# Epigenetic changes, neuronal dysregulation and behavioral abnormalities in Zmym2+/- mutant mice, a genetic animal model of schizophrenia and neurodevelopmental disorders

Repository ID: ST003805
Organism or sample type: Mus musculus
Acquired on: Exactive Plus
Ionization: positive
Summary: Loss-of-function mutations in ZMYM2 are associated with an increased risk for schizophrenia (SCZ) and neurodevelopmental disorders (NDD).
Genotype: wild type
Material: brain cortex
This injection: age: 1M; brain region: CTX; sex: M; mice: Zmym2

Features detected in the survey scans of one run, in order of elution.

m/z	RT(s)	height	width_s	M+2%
371.327	522	1.3e5	6	-
383.317	522	9.4e4	4	-
771.517	522	6.2e5	4	-
857.584	522	3.6e5	5	-
777.551	522	3.3e5	5	-
304.285	522	2.1e5	5	-
484.401	522	1.3e5	3	-
428.374	522	1.1e5	1	-
819.071	522	3.0e5	4	-
568.579	522	2.8e5	3	-
649.518	522	2.4e5	3	-
853.530	522	1.6e5	4	-
358.369	522	1.6e5	4	-
302.270	522	1.3e5	4	-
524.566	522	1.1e5	4	-
397.369	522	1.1e5	3	-
364.257	523	1.6e5	4	-
769.557	523	6.3e5	5	-
830.062	523	3.5e5	4	-
559.519	523	2.4e5	3	-
793.497	523	2.1e5	2	-
526.449	523	1.5e5	3	-
533.444	523	1.5e5	2	-
252.046	523	1.3e5	4	-
442.302	523	1.3e5	3	-
820.030	523	1.2e5	3	-
514.484	523	1.2e5	3	-
332.317	523	1.1e5	2	-
700.574	523	1.0e5	2	-
784.513	523	6.8e5	3	-
870.543	523	3.8e5	4	-
818.569	523	3.6e5	4	-
922.556	523	2.1e5	4	-
238.068	523	2.0e5	6	-
806.027	523	1.6e5	2	-
436.273	523	1.5e5	3	-
807.070	523	1.3e5	3	-
905.591	523	1.3e5	2	-
425.364	523	1.1e5	3	-
399.348	523	1.1e5	3	-
531.409	523	1.7e5	3	-
284.295	523	1.3e5	4	-
290.297	523	8.8e4	3	-
939.546	524	7.0e5	4	18
237.075	524	3.8e5	4	-
828.490	524	1.9e5	3	-
447.348	524	1.8e5	6	-
353.267	524	1.8e5	3	-
855.070	524	1.5e5	2	-
421.323	524	1.4e5	4	-
442.390	524	1.0e5	2	-
775.614	524	1.5e5	1	-
255.232	524	1.4e5	5	-
300.290	524	1.0e5	2	-
369.337	524	8.7e4	2	-
834.506	524	5.3e5	3	-
450.359	524	3.5e5	4	-
244.264	524	2.9e5	10	-
890.640	524	2.7e5	3	-
806.492	524	2.6e5	3	-
272.295	524	1.4e5	4	-
574.518	524	1.0e5	2	-
422.327	524	9.4e4	2	-
552.536	525	2.4e5	2	-
904.587	525	2.3e5	2	-
792.594	525	2.1e5	2	-
430.391	525	1.2e5	2	-
434.276	525	1.2e5	3	-
278.233	525	9.8e4	3	-
862.536	525	7.0e5	2	-
768.597	525	2.5e5	2	-
770.511	525	1.6e5	2	-
771.618	525	1.4e5	2	-
425.400	525	1.0e5	2	-
915.545	525	2.6e5	2	-
666.508	525	1.6e5	2	-
397.332	525	1.3e5	4	-
794.058	525	5.2e5	2	-
770.061	525	2.2e5	1	-
674.512	526	6.6e5	6	-
387.265	526	3.8e5	1	-
754.543	527	6.8e5	3	-
386.763	527	7.5e5	5	-
241.580	527	3.7e5	4	-
242.534	528	3.9e5	2	-
756.587	529	4.8e5	1	-
860.536	530	6.3e5	3	-
817.557	530	5.0e5	2	-
744.081	531	4.0e5	3	-
385.281	531	3.2e5	4	-
789.659	531	2.2e5	2	-
755.598	531	6.5e5	3	-
732.699	531	4.4e5	2	-
245.373	531	2.5e5	3	-
331.285	532	2.3e5	4	-
338.342	532	4.3e5	2	-
558.510	532	2.6e5	3	-
598.488	532	2.6e5	1	-
889.572	533	5.5e5	5	-
313.275	533	4.0e5	7	-
343.296	533	1.7e5	2	-
330.337	533	2.0e5	2	-
317.325	534	3.3e5	3	-
371.317	534	2.7e5	4	-
755.542	534	4.3e5	2	-
799.545	535	6.8e5	8	-
816.577	535	6.0e5	2	-
851.558	536	4.6e5	4	-
220.169	536	3.8e5	2	-
577.519	536	2.8e5	2	-
786.592	537	5.5e5	3	-
624.630	537	5.9e5	5	-
745.594	537	5.1e5	2	-
850.557	537	6.1e5	5	-
400.272	537	3.7e5	5	-
740.520	538	6.2e5	4	-
859.531	538	4.2e5	3	-
762.522	539	4.5e5	3	-
577.519	539	3.8e5	3	-
816.590	539	2.2e5	1	-
604.508	539	3.7e5	3	-
421.336	539	1.9e5	2	-
807.574	540	4.6e5	5	-
887.568	540	4.3e5	2	-
778.564	540	3.8e5	3	-
624.606	540	3.3e5	3	-
818.508	540	3.2e5	2	-
823.605	540	2.5e5	3	-
339.290	540	2.4e5	4	-
819.610	540	6.2e5	3	-
755.605	540	4.3e5	2	-
364.257	540	1.7e5	3	-
756.607	541	3.5e5	1	-
654.333	541	2.6e5	2	-
780.567	541	6.6e5	4	-
822.603	541	4.5e5	3	-
467.447	541	1.1e5	2	-
584.526	541	3.8e5	6	-
651.517	541	2.6e5	1	-
359.317	541	2.0e5	2	-
858.592	541	5.9e5	3	-
798.601	542	5.1e5	3	-
861.621	542	2.8e5	2	-
283.264	542	1.4e5	2	-
839.617	542	3.0e5	2	-
755.625	543	4.0e5	3	-
892.657	543	3.7e5	2	-
449.155	543	3.6e5	10	-
830.508	543	4.8e5	5	-
537.537	543	4.1e5	6	-
812.030	544	3.6e5	4	-
831.512	544	2.8e5	4	-
893.563	544	2.4e5	2	-
433.332	544	1.3e5	2	-
753.560	545	5.5e5	4	-
369.353	545	4.1e5	7	-
796.616	545	3.9e5	3	-
742.540	545	2.2e5	2	-
787.530	545	6.8e5	5	-
742.574	545	4.6e5	3	-
447.348	545	1.5e5	5	-
820.586	546	5.8e5	4	-
238.068	546	2.0e5	9	-
869.657	546	4.0e5	4	-
424.779	546	3.4e5	3	-
743.577	546	2.4e5	3	-
677.533	547	5.7e5	3	-
849.563	547	2.6e5	6	-
359.316	547	1.6e5	2	-
568.568	547	5.5e5	3	-
788.029	547	4.6e5	4	-
236.078	547	1.8e5	2	-
272.295	547	1.3e5	5	-
441.299	547	3.0e5	16	-
910.633	547	2.7e5	2	-
769.486	548	3.8e5	4	-
735.661	548	3.1e5	2	-
425.216	548	1.9e5	3	-
283.264	548	1.4e5	3	-
820.547	548	3.5e5	2	-
808.551	548	2.8e5	2	-
848.559	548	6.5e5	6	-
627.506	548	2.6e5	1	-
330.338	548	2.5e5	5	-
811.668	549	6.6e5	2	-
610.542	549	7.1e5	4	-
767.541	549	1.9e5	5	-
600.521	549	7.5e5	4	-
772.526	549	4.0e5	4	-
617.515	549	2.3e5	3	-
655.471	549	2.0e5	3	-
433.332	549	1.8e5	3	-
310.238	549	1.4e5	6	-
732.556	549	4.9e5	4	-
816.548	549	4.4e5	3	-
806.507	549	4.3e5	6	-
813.523	549	3.6e5	4	-
858.527	549	2.9e5	5	-
805.584	549	2.8e5	2	-
574.557	549	2.8e5	2	-
778.569	549	2.6e5	3	-
614.551	549	2.3e5	2	-
716.606	549	2.0e5	4	-
369.337	549	1.1e5	4	-
648.557	550	6.5e5	3	-
798.544	550	3.9e5	3	-
447.348	550	2.3e5	5	-
865.580	550	1.9e5	3	-
285.243	550	1.2e5	4	-
371.327	550	8.5e4	2	-
882.601	550	3.7e5	4	-
611.545	550	3.4e5	3	-
353.268	550	1.9e5	3	-
588.534	550	1.6e5	3	-
759.643	550	1.2e5	2	-
278.233	550	7.9e4	3	-
773.533	550	2.5e5	2	-
314.278	550	1.3e5	5	-
735.619	550	4.9e5	3	-
918.564	550	4.4e5	3	-
844.586	550	2.8e5	3	-
893.563	550	2.7e5	2	-
555.536	550	1.8e5	2	-
867.546	550	1.8e5	1	-
637.307	550	1.6e5	3	-
421.323	550	1.5e5	2	-
737.554	550	1.3e5	2	-
439.379	550	1.2e5	2	-
526.448	550	1.1e5	3	-
530.479	550	9.8e4	3	-
252.046	550	9.0e4	4	-
329.006	550	7.6e4	2	-
886.634	551	6.3e5	3	-
738.625	551	2.2e5	3	-
381.299	551	1.5e5	3	-
425.364	551	1.4e5	4	-
629.550	551	1.3e5	2	-
411.348	551	1.2e5	3	-
554.481	551	1.0e5	2	-
316.285	551	7.6e4	2	-
824.619	551	5.6e5	3	-
450.359	551	4.3e5	4	-
756.554	551	2.8e5	3	-
364.257	551	2.5e5	6	-
864.575	551	2.3e5	3	-
606.555	551	2.2e5	3	-
597.613	551	2.1e5	3	-
850.560	551	2.0e5	3	-
755.546	551	1.5e5	2	-
512.433	551	1.2e5	2	-
397.369	551	1.1e5	2	-
339.290	551	1.1e5	3	-
696.579	551	1.0e5	2	-
724.575	551	9.9e4	2	-
282.280	551	8.2e4	2	-
796.628	551	7.3e5	2	-
684.557	551	5.2e5	3	-
237.075	551	4.0e5	6	-
766.574	551	3.0e5	3	-
580.568	551	2.5e5	3	-
623.621	551	1.8e5	3	-
581.571	551	1.8e5	1	-
799.547	551	1.5e5	2	-
779.569	551	1.4e5	2	-
272.259	551	8.7e4	2	-
774.643	552	3.4e5	2	-
587.550	552	3.2e5	3	-
343.296	552	3.1e5	11	-
714.590	552	1.7e5	3	-
442.302	552	1.5e5	3	-
300.291	552	9.2e4	3	-
542.443	552	9.1e4	1	-
385.332	552	9.0e4	2	-
605.552	552	5.9e5	4	-
596.611	552	4.2e5	2	-
834.527	552	3.9e5	2	-
758.642	552	2.6e5	2	-
828.508	552	1.7e5	1	-
434.276	552	1.6e5	5	-
689.513	552	1.5e5	2	-
700.574	552	1.5e5	3	-
735.661	552	1.5e5	2	-
255.233	552	1.3e5	5	-
256.264	552	1.2e5	4	-
610.506	552	7.4e4	1	-
589.533	552	2.7e5	2	-
359.316	552	2.1e5	5	-
288.282	552	1.2e5	2	-
453.395	552	9.2e4	3	-
569.435	552	2.6e5	3	-
809.654	552	2.2e5	2	-
809.085	552	2.1e5	2	-
829.683	552	2.1e5	1	-
798.097	552	2.0e5	2	-
304.285	552	1.8e5	6	-
399.252	552	1.3e5	3	-
484.401	552	1.1e5	2	-
269.248	552	8.6e4	4	-
419.353	553	7.4e5	4	-
553.461	553	7.0e5	3	-
551.515	553	2.6e5	3	-
835.528	553	1.8e5	2	-
284.296	553	1.4e5	1	-
618.583	553	1.1e5	2	-
288.299	553	9.8e4	2	-
524.567	553	1.2e5	5	-
531.479	553	4.2e5	6	-
561.526	553	2.6e5	3	-
763.492	553	4.0e5	3	-
404.237	553	1.9e5	6	-
742.536	554	2.4e5	5	-
825.665	554	4.3e5	5	-
781.574	554	5.2e5	2	-
821.660	554	4.8e5	4	-
775.099	554	3.9e5	3	-
654.334	554	2.8e5	8	-
251.047	554	1.9e5	3	-
722.560	555	4.5e5	4	-
846.556	555	2.4e5	2	-
532.483	555	2.1e5	6	-
798.598	555	3.2e5	2	-
400.779	555	3.4e5	4	-
806.645	555	2.3e5	5	-
846.646	556	6.6e5	4	-
853.574	556	3.7e5	5	-
824.662	556	6.3e5	5	-
806.574	556	5.7e5	3	-
701.412	556	3.1e5	2	-
327.079	556	3.0e5	4	-
665.511	556	6.7e5	3	-
796.523	556	3.9e5	2	-
736.544	556	3.6e5	2	-
848.618	556	2.9e5	3	-
607.392	556	1.9e5	2	-
786.646	556	2.9e5	3	-
708.514	556	2.6e5	3	-
787.648	556	2.4e5	2	-
310.238	556	1.3e5	6	-
939.824	557	7.1e5	3	-
808.628	557	5.8e5	3	-
816.553	557	5.1e5	2	-
666.466	557	4.9e5	2	-
858.601	557	2.8e5	2	-
768.633	557	2.5e5	2	-
674.574	557	2.5e5	2	-
637.561	557	2.2e5	4	-
728.604	557	2.1e5	2	-
758.566	557	2.0e5	5	-
433.332	557	1.9e5	5	-
637.306	557	1.6e5	3	-
610.543	557	1.6e5	3	-
421.336	557	1.5e5	5	-
421.323	557	1.9e5	5	-
447.348	557	1.9e5	6	-
514.485	557	1.4e5	3	-
272.295	557	1.2e5	3	-
714.589	557	3.5e5	3	-
331.285	557	2.9e5	6	-
399.252	557	1.4e5	6	-
566.552	557	1.2e5	2	-
636.558	557	6.1e5	3	-
801.622	557	6.0e5	4	-
822.659	557	3.0e5	3	-
766.588	557	2.5e5	4	-
369.353	557	2.4e5	5	-
285.243	557	1.5e5	5	-
524.568	557	1.2e5	5	-
591.497	558	6.2e5	4	-
581.552	558	2.5e5	3	-
508.283	558	1.2e5	3	-
796.035	558	3.2e5	3	-
339.290	558	1.9e5	6	-
552.508	558	4.2e5	4	-
600.557	558	3.8e5	3	-
635.542	558	3.0e5	3	-
569.516	558	2.6e5	3	-
598.544	558	1.5e5	1	-
820.525	558	6.3e5	3	-
734.607	558	5.2e5	2	-
825.621	558	3.9e5	3	-
579.536	558	2.3e5	3	-
841.644	558	2.2e5	3	-
304.285	558	1.8e5	4	-
814.511	559	5.6e5	4	-
358.368	559	1.6e5	3	-
861.620	559	1.6e5	3	-
302.270	559	1.4e5	7	-
526.449	559	1.2e5	3	-
371.327	559	9.4e4	4	-
835.646	559	1.8e5	2	-
339.346	559	1.7e5	14	-
824.618	559	7.6e5	3	-
821.590	559	3.1e5	3	-
821.528	559	3.1e5	5	-
592.501	559	2.5e5	4	-
531.409	559	2.2e5	6	-
256.264	559	1.3e5	2	-
820.586	560	3.5e5	4	-
529.463	560	2.9e5	3	-
787.104	560	2.3e5	2	-
